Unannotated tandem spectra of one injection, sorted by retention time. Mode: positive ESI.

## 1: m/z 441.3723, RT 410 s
mz,intensity
109.101,100
119.086,54
121.101,61
123.117,67
135.117,46
149.132,47
221.189,65
405.351,80
423.368,52
441.371,54

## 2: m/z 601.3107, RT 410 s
mz,intensity
179.068,19
259.034,47
315.096,100
443.180,16
471.175,21
499.243,68
501.257,10
527.237,31
545.249,21
601.311,65

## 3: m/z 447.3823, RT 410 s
mz,intensity
107.086,21
109.101,32
121.101,43
135.117,24
147.117,26
159.117,27
253.195,22
393.351,100
411.362,80
429.377,24

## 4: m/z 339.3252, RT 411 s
mz,intensity
107.086,50
109.101,67
111.117,40
121.101,74
125.096,35
135.117,100
139.112,34
149.132,75
163.148,54
303.304,38

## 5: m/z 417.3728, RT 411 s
mz,intensity
105.070,16
109.101,19
133.101,15
147.117,16
159.117,37
161.132,15
173.132,18
201.163,15
381.351,58
399.362,100

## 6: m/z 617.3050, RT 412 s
mz,intensity
179.068,29
259.034,58
269.135,84
275.029,23
315.096,100
331.091,23
389.169,29
515.237,28
543.232,16
617.305,64

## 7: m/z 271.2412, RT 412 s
mz,intensity
109.101,19
119.086,14
147.117,13
149.132,15
161.132,18
163.148,14
175.148,21
201.163,14
215.179,18
271.241,100

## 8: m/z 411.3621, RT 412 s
mz,intensity
107.086,35
109.101,53
121.101,41
133.101,39
135.117,33
147.117,31
159.117,45
201.164,34
393.352,93
411.365,100

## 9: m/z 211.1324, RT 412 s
mz,intensity
105.034,50
105.070,11
133.101,33
147.117,29
149.060,100
157.102,11
175.112,34
175.149,22
193.122,38
211.132,24

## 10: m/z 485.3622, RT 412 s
mz,intensity
109.101,40
123.117,44
137.132,100
149.132,17
201.164,19
245.153,19
247.169,16
351.303,16
425.341,44
485.363,27

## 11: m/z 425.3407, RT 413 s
mz,intensity
109.101,40
121.101,38
133.101,38
135.117,37
147.117,48
161.132,100
189.164,42
191.179,50
203.179,26
425.340,45

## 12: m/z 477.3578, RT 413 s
mz,intensity
133.101,10
177.090,12
259.170,10
273.184,13
353.320,22
399.325,100
413.341,98
431.353,24
441.335,11
459.347,13

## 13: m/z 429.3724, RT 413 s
mz,intensity
109.101,40
135.117,28
145.101,27
147.117,31
157.101,29
159.117,33
253.194,30
393.351,100
411.363,94
429.377,31

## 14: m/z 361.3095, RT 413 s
mz,intensity
107.086,57
109.101,70
121.101,59
133.101,58
135.117,40
147.117,56
161.132,100
189.164,45
301.288,45
333.248,41

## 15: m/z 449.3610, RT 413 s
mz,intensity
107.086,60
109.101,77
119.086,52
121.101,54
123.117,56
133.101,60
147.116,72
149.132,56
161.132,60
413.342,100

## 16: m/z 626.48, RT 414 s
mz,intensity
109.101,5
121.101,5
125.096,3
133.086,14
149.060,5
149.096,5
151.112,5
283.263,100
293.208,12
447.347,3

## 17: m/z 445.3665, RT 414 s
mz,intensity
109.101,18
121.101,15
133.101,14
135.117,19
145.101,16
173.096,17
381.352,15
409.346,27
427.357,49
445.369,100

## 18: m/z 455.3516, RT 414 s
mz,intensity
109.101,17
121.101,17
123.117,12
149.132,16
183.101,12
223.060,12
395.332,15
419.330,19
437.341,100
455.349,41

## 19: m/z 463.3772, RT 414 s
mz,intensity
109.101,61
123.117,53
135.117,67
145.101,68
147.117,54
159.117,53
381.352,100
385.347,49
409.347,100
427.357,95

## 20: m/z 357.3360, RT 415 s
mz,intensity
107.086,49
109.101,63
111.117,37
121.101,80
125.096,38
135.117,100
139.112,49
149.132,78
163.148,58
177.164,41

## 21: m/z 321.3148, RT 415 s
mz,intensity
107.086,24
109.101,74
111.117,47
121.101,53
123.117,44
135.117,55
149.132,35
163.148,22
303.304,69
321.315,100

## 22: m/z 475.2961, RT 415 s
mz,intensity
251.046,48
307.109,100
363.171,84

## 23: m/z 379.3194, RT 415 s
mz,intensity
107.086,64
109.101,92
123.117,52
133.101,57
135.117,58
157.101,100
161.132,98
189.164,55
221.153,52
301.289,58

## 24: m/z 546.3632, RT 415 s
mz,intensity
177.054,10
179.070,11
205.049,9
207.065,23
223.060,34
241.070,8
251.055,100
269.065,24
279.122,13
307.117,8

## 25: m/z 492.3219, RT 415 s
mz,intensity
251.046,10
307.109,40
363.171,100
419.234,10
492.315,2

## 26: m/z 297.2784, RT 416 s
mz,intensity
107.086,51
109.101,57
111.117,31
121.101,81
123.117,29
135.117,100
149.132,64
163.148,35
177.164,29
247.242,39

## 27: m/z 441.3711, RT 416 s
mz,intensity
109.101,100
121.101,73
123.117,81
135.117,66
149.132,62
163.148,80
189.164,65
405.355,63
423.322,80
423.363,92

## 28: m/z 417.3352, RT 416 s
mz,intensity
107.086,38
109.101,45
121.101,46
135.117,100
149.132,47
163.148,37
275.273,48
299.273,46
399.324,79
417.335,78

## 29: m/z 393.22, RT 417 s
mz,intensity
149.023,6
150.027,5
157.101,4
307.135,9
309.151,28
311.166,17
327.161,26
329.177,100
347.187,53
365.198,4

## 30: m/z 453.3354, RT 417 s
mz,intensity
107.086,57
109.101,74
119.086,58
121.101,100
133.101,49
135.117,41
203.179,96
357.242,62
435.324,37
453.336,96

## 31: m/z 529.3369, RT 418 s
mz,intensity
177.054,25
179.070,21
195.065,14
205.049,17
207.065,25
223.060,64
241.070,10
251.055,100
269.065,25
279.122,12

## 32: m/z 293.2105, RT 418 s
mz,intensity
109.101,11
119.086,9
149.096,16
151.112,100
163.111,26
165.127,10
177.127,14
223.132,27
275.200,18
293.211,57

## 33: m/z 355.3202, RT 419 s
mz,intensity
109.101,100
111.117,70
121.101,27
123.117,53
135.117,27
137.132,26
147.117,18
149.132,27
301.288,16
319.299,27

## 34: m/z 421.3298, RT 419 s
mz,intensity
109.101,31
121.101,34
123.117,26
135.117,79
163.148,27
199.148,27
235.169,37
245.153,27
275.273,100
375.325,56

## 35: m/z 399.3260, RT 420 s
mz,intensity
107.086,45
109.101,87
121.101,53
125.060,98
135.117,100
143.070,43
147.117,42
149.132,43
261.258,45
399.325,78

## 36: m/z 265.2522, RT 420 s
mz,intensity
107.086,28
109.101,51
111.117,30
121.101,62
123.117,24
135.117,68
149.132,43
163.148,28
247.242,77
265.252,100

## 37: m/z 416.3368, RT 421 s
mz,intensity
109.101,13
111.117,3
113.060,4
115.076,8
123.117,8
125.060,100
137.132,4
143.070,66
239.237,13

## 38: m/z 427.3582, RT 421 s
mz,intensity
107.086,33
109.101,53
121.101,40
135.117,34
149.132,30
191.179,43
203.179,34
217.195,30
409.348,65
427.360,100

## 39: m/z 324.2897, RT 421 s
mz,intensity
109.101,44
121.101,60
135.117,81
139.112,46
149.132,74
153.127,40
163.148,57
177.164,41
247.242,100
265.252,49

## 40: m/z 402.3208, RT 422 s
mz,intensity
109.101,86
111.044,99
111.117,19
123.117,53
129.055,93
137.133,23
147.065,14
221.225,15
239.236,100
385.292,15

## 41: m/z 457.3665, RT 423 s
mz,intensity
109.101,64
121.101,40
123.117,46
135.117,35
137.132,49
149.132,30
201.164,100
289.216,39
421.346,58
439.360,57

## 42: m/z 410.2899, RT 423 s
mz,intensity
105.034,12
149.060,96
227.200,100

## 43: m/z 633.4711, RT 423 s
mz,intensity
195.099,3
317.209,3
319.224,4
321.239,12
335.219,36
337.236,5
353.228,4
411.361,8
615.465,6
633.474,100

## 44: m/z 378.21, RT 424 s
mz,intensity
257.083,4
333.153,9
335.166,70
337.182,75
353.177,13
355.192,100

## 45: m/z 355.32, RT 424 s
mz,intensity
107.086,28
109.101,100
111.117,62
121.102,52
123.117,45
133.101,33
135.117,40
147.116,42
161.132,46
301.289,27

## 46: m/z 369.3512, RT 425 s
mz,intensity
109.101,57
121.101,24
123.117,27
135.117,56
147.117,100
149.132,30
161.132,87
175.148,38
215.179,24
369.351,97

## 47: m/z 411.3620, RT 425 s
mz,intensity
109.102,23
121.101,16
123.117,13
133.101,13
135.117,16
157.101,16
159.117,17
175.112,13
393.353,32
411.364,100

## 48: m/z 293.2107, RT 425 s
mz,intensity
109.101,21
119.086,22
145.101,32
149.096,41
151.112,100
163.112,66
177.127,21
223.132,54
275.200,42
293.212,77

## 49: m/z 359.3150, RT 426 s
mz,intensity
109.101,96
111.117,36
123.117,49
125.132,6
137.132,17
151.148,7
249.257,6
267.268,6
285.278,14
341.305,100

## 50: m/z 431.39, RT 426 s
mz,intensity
109.101,17
133.101,16
147.117,16
159.117,41
161.132,16
173.132,16
201.163,17
213.163,16
395.367,59
413.378,100

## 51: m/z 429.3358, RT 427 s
mz,intensity
107.086,29
109.101,36
119.085,20
121.101,41
135.117,100
149.132,36
163.148,41
177.164,23
275.273,75
393.352,20

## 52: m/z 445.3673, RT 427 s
mz,intensity
107.086,70
109.101,81
121.101,84
133.101,63
135.117,62
145.101,63
147.117,67
149.132,69
343.335,61
427.356,100

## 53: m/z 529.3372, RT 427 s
mz,intensity
151.075,21
153.018,6
195.065,20
197.081,6
223.060,27
227.091,11
251.055,100
251.127,10
269.065,37
279.124,5

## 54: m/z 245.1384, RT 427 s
mz,intensity
107.086,25
109.101,7
125.096,100
135.080,11
143.086,8
153.091,8
171.102,22
189.112,69
227.179,23
245.138,43

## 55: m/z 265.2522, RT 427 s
mz,intensity
107.086,30
109.101,55
111.117,24
121.101,60
123.117,21
135.117,54
149.132,34
163.148,23
247.242,72
265.252,100

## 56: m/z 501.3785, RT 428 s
mz,intensity
107.086,14
109.101,14
125.096,64
135.081,8
171.101,20
189.112,67
227.128,100
245.138,39
313.273,53
483.369,16

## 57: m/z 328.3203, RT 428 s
mz,intensity
100.076,51
107.086,37
109.101,51
111.081,37
111.117,100
114.092,48
121.101,71
135.117,77
149.133,49
310.310,54

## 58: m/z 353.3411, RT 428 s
mz,intensity
107.086,55
109.101,65
111.117,37
121.101,86
123.117,37
135.117,98
139.112,41
149.132,100
153.127,31
163.148,40

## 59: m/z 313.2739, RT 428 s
mz,intensity
103.075,4
109.101,38
121.101,5
123.117,14
137.132,3
239.237,4
253.251,3
257.247,13
295.241,3
313.275,100

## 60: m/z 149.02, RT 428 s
mz,intensity
105.034,77
107.086,2
121.029,16
121.101,2
131.049,3
149.023,100

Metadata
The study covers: Homo sapiens, Felis catus
Acquired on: qExactive
Method: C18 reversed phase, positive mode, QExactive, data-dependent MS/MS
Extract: 70% methanol swab extract
Title: Fermentation Festival Samples GNPS
Accession: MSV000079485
